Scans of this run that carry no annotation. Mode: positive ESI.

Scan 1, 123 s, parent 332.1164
<peaks>
70.065: 189
71.069: 24
187.144: 40
207.055: 26
208.063: 67
245.029: 146
246.032: 42
262.055: 106
263.059: 43
271.044: 138
272.049: 48
288.071: 509
289.074: 200
290.077: 24
314.086: 50
332.116: 999
</peaks>

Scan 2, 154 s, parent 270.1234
<peaks>
81.070: 67
84.960: 75
95.086: 53
123.042: 95
145.995: 53
152.140: 59
163.149: 59
174.900: 73
180.921: 49
192.911: 81
195.135: 52
197.079: 100
197.118: 56
220.905: 58
233.153: 48
248.900: 107
253.214: 48
270.123: 999
</peaks>

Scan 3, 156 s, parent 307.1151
<peaks>
70.065: 46
86.043: 36
86.097: 78
90.976: 46
126.128: 77
130.123: 43
138.047: 47
170.112: 46
221.951: 45
307.115: 999
</peaks>

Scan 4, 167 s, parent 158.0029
<peaks>
55.935: 300
70.958: 43
72.937: 118
78.997: 166
88.968: 113
90.948: 116
90.977: 152
97.008: 393
106.992: 868
107.950: 103
113.964: 469
125.003: 999
125.961: 65
128.951: 499
131.974: 200
135.946: 228
146.962: 114
153.956: 74
</peaks>

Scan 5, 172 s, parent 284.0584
<peaks>
80.948: 17
92.105: 10
119.049: 18
120.984: 10
121.101: 10
123.041: 20
123.081: 13
126.091: 14
131.825: 11
137.009: 11
197.079: 17
239.146: 12
245.021: 11
248.081: 13
249.089: 12
256.040: 13
257.047: 15
284.058: 999
</peaks>

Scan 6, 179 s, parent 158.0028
<peaks>
55.935: 300
72.937: 91
78.997: 172
88.968: 63
90.948: 133
90.977: 141
97.008: 400
106.992: 900
107.951: 91
113.964: 373
125.003: 999
125.961: 49
128.951: 483
131.974: 159
135.946: 188
146.961: 127
153.956: 62
</peaks>

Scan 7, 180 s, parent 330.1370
<peaks>
84.081: 266
272.076: 999
273.080: 399
298.091: 61
330.137: 390
</peaks>

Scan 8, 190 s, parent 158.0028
<peaks>
55.935: 260
72.081: 302
72.937: 100
73.084: 174
78.997: 144
88.968: 74
90.948: 78
90.977: 256
97.008: 399
106.992: 921
107.951: 49
113.964: 364
125.003: 999
125.961: 58
128.951: 390
131.974: 164
135.946: 195
146.962: 135
</peaks>

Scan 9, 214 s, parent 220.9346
<peaks>
90.977: 999
111.081: 134
111.969: 40
119.050: 79
123.081: 46
135.117: 41
174.985: 42
191.144: 64
</peaks>

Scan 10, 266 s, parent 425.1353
<peaks>
80.097: 18
83.926: 19
90.977: 329
95.925: 22
98.098: 19
99.893: 22
171.926: 20
174.109: 23
198.914: 20
220.935: 221
220.945: 37
222.235: 22
288.922: 95
425.135: 999
</peaks>

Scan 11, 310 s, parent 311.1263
<peaks>
57.070: 47
69.070: 41
83.086: 41
142.939: 999
293.211: 64
311.126: 900
</peaks>

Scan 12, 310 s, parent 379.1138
<peaks>
90.977: 54
119.049: 79
142.939: 389
311.126: 999
312.129: 147
</peaks>

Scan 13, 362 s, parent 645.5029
<peaks>
52.064: 52
61.891: 52
80.987: 55
89.060: 198
91.889: 94
124.960: 64
136.105: 60
280.088: 68
345.238: 999
346.241: 143
453.844: 83
581.386: 68
</peaks>

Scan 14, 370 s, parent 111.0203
<peaks>
70.065: 54
77.999: 70
87.004: 452
88.004: 999
89.002: 418
96.009: 52
97.010: 416
98.007: 174
</peaks>

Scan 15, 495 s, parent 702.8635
<peaks>
90.977: 462
158.964: 567
226.951: 999
362.926: 125
</peaks>

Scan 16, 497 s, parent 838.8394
<peaks>
64.939: 57
85.875: 63
90.977: 310
119.860: 75
158.964: 367
194.244: 67
226.951: 999
298.763: 61
316.761: 64
317.002: 66
339.195: 62
362.926: 213
430.912: 68
431.914: 63
672.191: 65
731.700: 74
775.450: 66
786.385: 76
</peaks>

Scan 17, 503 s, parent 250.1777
<peaks>
50.975: 46
56.072: 48
59.050: 78
65.042: 67
80.948: 279
82.057: 58
90.977: 176
107.967: 88
132.086: 69
137.008: 60
168.919: 65
204.928: 138
224.055: 66
227.944: 143
241.787: 56
250.177: 999
</peaks>

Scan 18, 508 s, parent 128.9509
<peaks>
77.999: 140
86.006: 61
87.004: 999
88.953: 61
96.009: 79
113.964: 578
</peaks>

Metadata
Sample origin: Homo sapiens
Mass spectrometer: Q Exactive
Method: positive mode, Q Exactive
Clinical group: schizophrenia
Material: stool
Title: Schizophrenia and aging study
Repository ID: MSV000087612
